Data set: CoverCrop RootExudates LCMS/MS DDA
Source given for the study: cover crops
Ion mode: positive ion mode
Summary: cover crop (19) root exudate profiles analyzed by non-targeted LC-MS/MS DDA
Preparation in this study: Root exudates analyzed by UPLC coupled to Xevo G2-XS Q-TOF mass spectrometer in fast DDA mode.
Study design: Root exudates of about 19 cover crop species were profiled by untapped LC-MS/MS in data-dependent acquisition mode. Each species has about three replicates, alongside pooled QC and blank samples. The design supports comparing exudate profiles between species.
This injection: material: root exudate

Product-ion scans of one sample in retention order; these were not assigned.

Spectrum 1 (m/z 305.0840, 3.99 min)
(70.0660;100.0)
(86.0965;8.6)
(110.0233;6.9)
(112.0758;20.7)
(116.0312;4.6)
(124.0384;4.7)
(143.0340;10.2)
(148.0410;12.9)
(166.0876;18.5)
(182.0675;4.6)
(184.0961;10.9)
(200.0686;9.4)
(201.0930;7.1)
(202.1105;3.8)
(223.1150;4.3)
(224.1254;4.8)
(242.1386;4.3)
(245.0953;31.6)
(246.0946;7.7)
(247.0882;6.3)
(247.0993;14.0)
(288.1356;3.8)

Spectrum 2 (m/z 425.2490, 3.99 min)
(114.0906;17.7)
(136.0757;15.3)
(149.0216;41.5)
(169.1358;12.3)
(183.1502;63.6)
(197.1244;15.6)
(197.1336;22.7)
(207.0672;100.0)
(207.0841;15.2)
(208.0726;12.3)
(211.1452;82.5)
(229.1299;14.1)
(247.0967;11.8)
(251.1016;13.6)
(288.1806;16.0)
(290.0754;12.8)
(294.1471;13.4)
(325.1076;16.8)
(326.1034;16.0)
(345.1507;14.7)
(407.2112;22.7)
(408.2402;16.1)

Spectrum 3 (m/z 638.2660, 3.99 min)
(110.0959;12.1)
(129.0654;42.3)
(138.0898;64.1)
(138.0989;36.6)
(139.0908;15.8)
(140.1053;18.3)
(146.0621;88.6)
(147.0731;19.6)
(166.0884;100.0)
(235.1048;11.5)
(285.1557;41.3)
(285.1678;39.3)
(286.1664;11.1)
(292.1313;54.7)
(293.1284;14.4)
(311.1494;25.2)
(356.1729;11.3)
(457.2143;49.3)
(458.2231;12.1)
(621.2253;15.8)
(622.2682;12.7)
(638.2755;57.8)

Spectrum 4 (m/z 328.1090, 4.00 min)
(70.0670;6.7)
(72.0893;7.8)
(112.1103;7.1)
(125.1229;7.3)
(126.0974;6.1)
(133.0676;6.2)
(149.0230;7.2)
(166.0996;6.4)
(201.1097;12.1)
(209.1057;10.6)
(215.0514;100.0)
(228.0624;6.6)
(230.0835;8.5)
(231.0553;7.0)
(245.0915;6.1)
(246.0767;19.2)
(246.1077;10.7)
(246.1247;13.0)
(247.1124;14.0)
(254.1671;9.6)
(282.1318;6.2)
(310.1822;6.4)

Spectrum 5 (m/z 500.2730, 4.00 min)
(114.0683;36.0)
(120.0794;39.7)
(149.0240;62.6)
(175.1176;53.7)
(177.0985;58.1)
(191.1018;41.3)
(191.1131;45.8)
(207.0669;86.9)
(213.1608;38.7)
(215.1140;100.0)
(242.1596;54.4)
(256.1489;57.9)
(272.1049;36.4)
(285.1826;57.0)
(289.1833;56.5)
(320.1861;92.5)
(404.1198;35.5)
(431.6702;35.5)
(482.2480;60.0)
(482.2924;38.1)
(483.1824;48.6)
(483.2444;68.2)

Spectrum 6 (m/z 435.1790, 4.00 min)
(112.1149;18.4)
(149.0255;89.3)
(165.0966;7.7)
(176.0695;10.5)
(177.1009;15.0)
(207.0654;100.0)
(210.0759;43.0)
(219.0747;10.9)
(223.0839;7.5)
(245.1249;10.6)
(260.0896;11.2)
(284.1149;7.7)
(308.1315;9.4)
(316.1168;11.7)
(325.1432;10.4)
(334.1520;11.1)
(335.1210;7.2)
(335.1610;11.9)
(353.1358;67.7)
(354.1518;17.7)
(417.2306;10.1)
(418.2362;10.2)

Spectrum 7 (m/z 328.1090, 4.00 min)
(79.0566;7.8)
(97.0293;8.2)
(100.1212;7.5)
(109.1012;8.1)
(114.0860;9.8)
(139.0988;7.7)
(144.0804;7.7)
(147.0871;8.6)
(149.0319;11.8)
(166.1325;9.5)
(181.0800;8.8)
(182.8691;8.6)
(184.0628;8.0)
(215.0559;100.0)
(228.0600;9.6)
(228.1048;8.3)
(236.1415;8.8)
(246.0701;24.4)
(246.0814;15.3)
(246.1219;11.8)
(247.1052;13.3)
(247.1159;21.8)

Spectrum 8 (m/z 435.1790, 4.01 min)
(112.1189;14.3)
(120.0814;13.1)
(124.0813;12.5)
(149.0247;100.0)
(160.0778;23.5)
(177.0983;14.3)
(177.1149;9.8)
(197.1406;13.7)
(207.0664;94.7)
(210.0766;56.8)
(223.1412;16.1)
(229.1408;11.8)
(237.1070;14.8)
(255.1898;13.3)
(266.1064;10.7)
(266.1154;12.7)
(320.1959;13.3)
(334.1535;13.6)
(335.1419;11.2)
(353.1317;12.9)
(355.0317;13.7)
(417.1653;9.8)

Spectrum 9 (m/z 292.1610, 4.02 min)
(105.0712;5.5)
(121.0925;7.5)
(129.0702;100.0)
(130.0751;14.8)
(131.0844;5.7)
(146.0977;82.3)
(147.0839;8.2)
(147.1009;10.2)
(152.0668;5.2)
(153.0232;7.0)
(157.0683;31.6)
(158.0700;7.0)
(175.0761;10.9)
(177.1052;15.7)
(192.1031;20.9)
(193.0923;7.6)
(211.0790;5.2)
(211.1539;10.3)
(213.2023;7.1)
(246.1137;5.2)
(247.1817;7.0)
(274.1805;7.2)

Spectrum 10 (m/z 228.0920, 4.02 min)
(55.0542;6.6)
(83.0869;9.4)
(84.0429;9.7)
(84.0490;7.7)
(100.0404;8.0)
(110.0266;11.0)
(115.0538;4.6)
(128.0349;100.0)
(128.0426;22.6)
(129.0453;7.3)
(129.0682;10.0)
(130.0732;4.7)
(146.0426;13.5)
(146.0537;14.1)
(146.0601;16.6)
(146.0690;7.1)
(155.0576;8.1)
(155.0687;9.6)
(166.1190;5.7)
(183.0765;4.4)
(183.0983;4.8)
(228.0949;5.3)

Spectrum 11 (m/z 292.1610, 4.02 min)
(91.0559;4.5)
(105.0392;3.7)
(128.0644;11.3)
(129.0705;100.0)
(130.0725;12.1)
(131.0847;5.7)
(146.0970;93.8)
(147.0844;6.6)
(152.0635;3.1)
(157.0578;5.8)
(157.0679;30.0)
(165.1057;3.5)
(166.0892;3.4)
(174.0538;3.0)
(175.0791;4.1)
(192.1032;20.3)
(193.1004;8.1)
(211.1395;5.2)
(247.1817;3.8)
(249.0422;5.1)
(249.0544;7.9)
(250.0475;3.1)

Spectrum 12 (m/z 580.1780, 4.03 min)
(88.0424;6.9)
(99.0595;8.7)
(120.0812;38.0)
(120.0888;10.6)
(145.0614;100.0)
(146.0593;30.5)
(149.0254;8.3)
(181.0592;7.4)
(199.0742;17.6)
(206.0919;8.5)
(215.1109;7.8)
(250.0866;12.4)
(251.1003;14.5)
(274.1052;16.7)
(284.1634;7.3)
(399.1182;9.9)
(418.2050;7.5)
(535.3017;7.3)
(562.1703;9.2)
(562.2226;7.2)
(562.2718;14.6)
(580.1857;11.8)
